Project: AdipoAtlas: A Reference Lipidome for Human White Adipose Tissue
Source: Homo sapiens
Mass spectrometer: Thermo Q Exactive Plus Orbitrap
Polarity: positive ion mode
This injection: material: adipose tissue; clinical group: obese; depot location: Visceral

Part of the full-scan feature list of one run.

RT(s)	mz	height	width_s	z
79	289.249	4.3e5	5	-
79	208.170	2.9e5	5	-
79	561.365	2.9e5	8	-
79	180.175	2.7e5	5	-
79	429.803	2.5e5	11	-
79	302.306	2.4e5	13	-
79	281.437	2.3e5	7	-
79	255.212	1.9e5	9	-
79	266.173	2.5e6	5	1
79	348.211	2.2e6	7	1
79	268.104	1.4e6	13	1
79	255.159	1.3e6	5	1
80	419.317	1.9e6	13	-
80	365.157	6.4e5	11	-
80	426.826	3.9e5	9	-
80	433.332	3.6e5	12	-
80	237.149	3.5e5	6	-
80	398.777	3.3e5	7	-
80	778.516	3.2e5	7	-
80	193.084	2.7e5	7	-
80	245.175	2.4e5	4	-
80	553.383	2.0e5	15	-
80	942.695	2.7e6	12	1
80	970.727	2.2e6	12	1
80	968.711	1.5e6	12	1
80	987.725	6.1e5	12	-
80	309.206	6.0e5	15	-
80	462.837	5.4e5	13	-
80	374.579	4.1e5	8	-
80	962.626	4.1e5	13	-
80	967.698	2.8e5	12	-
80	996.741	2.8e5	12	1
80	285.170	2.8e5	6	-
80	218.139	2.5e5	8	-
80	282.147	2.4e5	4	-
80	200.145	2.3e5	15	-
80	341.137	2.3e5	5	-
80	956.711	2.3e5	11	-
81	251.201	2.5e6	4	1
81	416.228	9.4e5	8	1
